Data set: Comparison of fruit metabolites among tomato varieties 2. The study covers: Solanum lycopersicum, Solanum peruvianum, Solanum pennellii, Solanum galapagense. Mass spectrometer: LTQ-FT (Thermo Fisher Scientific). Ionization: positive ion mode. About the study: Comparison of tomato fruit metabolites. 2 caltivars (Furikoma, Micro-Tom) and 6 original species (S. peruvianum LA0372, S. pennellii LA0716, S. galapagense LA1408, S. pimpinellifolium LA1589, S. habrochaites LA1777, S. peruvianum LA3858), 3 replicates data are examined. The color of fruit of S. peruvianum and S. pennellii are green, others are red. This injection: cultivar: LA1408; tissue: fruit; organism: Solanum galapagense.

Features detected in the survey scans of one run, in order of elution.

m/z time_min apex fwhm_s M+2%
783.545 35.52 1.5e4 13 -
559.125 35.55 2.1e4 13 -
810.936 35.55 1.3e4 82 -
253.086 35.57 2.4e4 10 -
810.382 35.57 1.5e4 78 -
470.357 35.57 1.4e4 68 -
1141.662 35.57 1.0e4 25 -
780.573 35.57 1.0e4 18 -
376.042 35.60 4.7e4 268 -
142.098 35.60 3.4e4 21 -
381.036 35.60 2.8e4 13 -
382.030 35.60 1.8e4 87 -
759.591 35.60 8.8e3 30 -
1102.664 35.60 7.6e3 23 -
236.184 35.63 8.2e4 8 -
239.212 35.63 1.3e4 26 -
295.227 35.66 4.8e4 13 -
330.264 35.66 2.6e4 15 -
235.175 35.66 6.3e3 38 -
782.586 35.68 2.6e4 52 -
540.603 35.68 1.2e4 18 -
380.043 35.68 1.1e4 21 -
377.042 35.74 8.5e4 11 -
470.358 35.74 1.4e4 110 -
610.303 35.74 6.8e3 8 -
541.282 35.76 3.8e4 67 -
142.098 35.76 2.8e4 8 -
253.086 35.79 3.1e4 48 -
236.184 35.82 7.2e4 11 -
198.185 35.82 1.2e4 15 -
610.214 35.85 9.4e3 34 -
540.621 35.85 8.2e3 14 -
679.391 35.87 4.7e4 9 -
818.916 35.87 1.6e4 73 -
142.098 35.93 3.3e4 21 -
540.604 35.93 1.8e4 19 -
143.118 35.93 1.2e4 6 -
780.538 35.95 2.8e4 225 -
518.317 35.95 2.7e4 9 -
239.212 35.95 1.1e4 8 -
786.596 35.98 1.0e4 13 -
308.001 36.00 2.3e4 27 -
609.311 36.00 7.8e3 10 -
810.450 36.00 6.1e3 27 -
812.424 36.03 1.1e4 19 -
673.482 36.03 8.1e3 43 -
249.206 36.06 3.9e4 26 -
612.209 36.06 1.1e4 6 -
224.186 36.06 9.8e3 6 -
266.233 36.08 4.3e4 8 -
381.036 36.08 2.4e4 29 -
611.278 36.08 7.8e3 24 -
1120.730 36.08 7.6e3 18 -
782.540 36.11 3.2e4 73 -
376.023 36.11 5.8e3 21 -
343.266 36.14 8.0e3 13 -
329.005 36.16 4.9e4 7 -
309.998 36.16 1.8e4 35 -
539.621 36.16 1.1e4 19 -
541.274 36.16 7.5e3 18 -
1102.664 36.16 6.8e3 11 -
142.098 36.19 3.0e4 8 -
541.616 36.19 1.3e4 21 -
785.575 36.19 1.1e4 56 -
331.003 36.22 3.4e4 10 -
327.005 36.22 2.0e4 14 -
239.212 36.22 1.1e4 13 -
377.042 36.25 8.0e4 32 -
610.303 36.27 6.7e3 13 -
380.043 36.27 6.6e3 14 -
329.009 36.30 1.3e4 13 -
271.188 36.30 8.3e3 11 -
331.003 36.35 2.4e4 11 -
380.028 36.38 3.0e4 313 -
810.398 36.38 2.9e4 59 -
1120.734 36.38 1.3e4 8 -
784.605 36.38 7.9e3 24 -
266.233 36.40 4.0e4 16 -
376.050 36.40 8.0e3 11 -
1123.642 36.40 7.7e3 43 -
143.118 36.43 1.3e4 13 -
377.047 36.43 8.1e3 26 -
379.043 36.43 8.0e3 80 -
249.206 36.46 3.5e4 32 -
1141.661 36.46 1.4e4 18 -
810.883 36.46 1.2e4 18 -
541.616 36.46 1.1e4 11 -
783.605 36.46 7.5e3 32 -
142.098 36.48 3.5e4 19 -
381.036 36.48 2.5e4 25 -
273.076 36.48 2.0e4 92 -
235.175 36.48 7.5e3 76 -
295.227 36.51 1.4e4 8 -
198.185 36.54 1.0e4 34 -
609.311 36.54 9.8e3 10 -
308.001 36.59 1.9e4 59 -
142.098 36.62 3.1e4 16 -
541.282 36.62 3.0e4 67 -
545.947 36.62 1.3e4 10 -
610.214 36.62 7.5e3 73 -
